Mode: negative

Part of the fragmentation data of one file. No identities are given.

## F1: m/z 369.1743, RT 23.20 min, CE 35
168.9888 99
218.9857 66
232.9141 20
286.1445 27
287.1476 22
289.1080 17
290.1758 100
300.9018 36
311.1683 60
351.2542 21

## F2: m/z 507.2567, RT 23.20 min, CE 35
449.2920 100
450.2957 22

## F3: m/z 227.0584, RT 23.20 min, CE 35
79.9631 16
147.0936 100
148.0972 7

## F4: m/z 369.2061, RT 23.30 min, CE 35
169.0023 100
219.0038 64
232.9337 21
287.1726 18
289.1329 18
290.2005 80
300.9277 34
311.1950 77
341.1943 16
369.2069 14

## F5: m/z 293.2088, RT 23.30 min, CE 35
96.9704 100
112.9972 4
224.9049 4
293.2081 22

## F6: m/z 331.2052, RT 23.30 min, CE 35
113.0322 15
157.0262 14
251.0923 19
251.1505 13
263.1260 19
270.1002 12
284.1168 12
285.1248 100
286.1283 14
313.1922 61

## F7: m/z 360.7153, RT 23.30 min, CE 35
234.1207 23
277.1078 37
278.1112 96
279.1245 22
280.1266 58
293.1788 100
302.1427 37
316.1997 64
317.1750 23
360.7139 50

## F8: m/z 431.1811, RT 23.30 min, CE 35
261.1611 14
273.1776 26
275.1932 24
305.2066 45
319.1870 78
320.1906 13
349.2004 100
350.2042 15
351.2162 69
374.1051 13

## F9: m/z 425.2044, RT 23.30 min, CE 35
262.1370 28
325.2115 25
343.2237 11
345.2029 15
346.2348 100
361.1817 18
365.1760 15
367.1933 46
381.2084 32
407.3184 22

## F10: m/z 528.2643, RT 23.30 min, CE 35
448.2500 100
449.2390 23

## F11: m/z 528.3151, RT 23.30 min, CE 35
448.2483 100
449.2400 24

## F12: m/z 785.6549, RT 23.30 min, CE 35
449.3144 1
648.7799 1
696.5669 1
714.5815 4
785.6531 100

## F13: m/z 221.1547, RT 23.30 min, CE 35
163.0065 6
164.0836 4
176.8588 6
177.0916 8
177.9126 6
205.1230 27
206.1309 100
207.1342 8
210.8825 16
221.1544 27

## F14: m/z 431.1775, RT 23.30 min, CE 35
273.1743 28
275.1907 27
305.2037 60
319.1839 83
320.1874 15
349.1977 100
350.1989 13
351.2136 71
352.2158 11
374.0999 16

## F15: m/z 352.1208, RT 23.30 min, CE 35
272.0986 100

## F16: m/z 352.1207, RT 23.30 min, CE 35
272.0844 100
272.0877 18
273.0199 3

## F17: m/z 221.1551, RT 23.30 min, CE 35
163.0032 10
176.8551 10
177.9086 11
205.1180 29
205.1303 15
206.1258 100
206.1383 57
207.1293 9
210.8773 22
210.8901 11

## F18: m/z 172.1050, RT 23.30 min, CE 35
156.0154 82
157.0050 100

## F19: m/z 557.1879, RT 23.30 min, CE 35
351.0561 94
367.1578 12
381.0278 31
420.9043 35
477.1010 15
488.8914 26
489.1023 25
489.8285 16
499.1426 11
512.1839 100

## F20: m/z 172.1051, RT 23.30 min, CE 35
155.9677 100
157.0514 73

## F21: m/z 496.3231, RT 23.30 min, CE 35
172.0022 4
360.8943 3
367.1946 2
412.3258 2
414.3430 1
417.1616 1
417.2513 10
427.9007 3
460.1729 1
496.3217 100

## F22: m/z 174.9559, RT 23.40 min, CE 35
130.9582 100
146.9527 8

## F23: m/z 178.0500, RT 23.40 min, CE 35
135.0616 100
135.9099 6
137.0215 4
150.9507 30
160.0369 4
161.0416 3
164.0440 5

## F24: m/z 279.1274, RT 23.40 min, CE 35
96.9425 100

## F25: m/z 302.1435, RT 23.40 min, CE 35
106.9804 45
118.9416 17
124.0069 100
234.9114 7
236.1653 22
238.1810 19
240.1392 6
248.0960 66
258.1495 20
302.1429 58

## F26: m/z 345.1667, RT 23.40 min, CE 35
197.1362 12
277.1723 100
278.1759 14

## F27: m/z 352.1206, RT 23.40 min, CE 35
272.1604 100
273.0145 4
273.0394 4

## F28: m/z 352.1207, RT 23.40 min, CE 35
272.0759 100
273.0137 4
273.0406 4

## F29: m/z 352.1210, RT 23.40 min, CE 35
272.0956 100
273.0590 17

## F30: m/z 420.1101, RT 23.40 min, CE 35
339.1861 7
340.0069 4
340.1322 4
341.1316 100
352.1155 52
353.1190 9
374.0996 25
375.1026 5
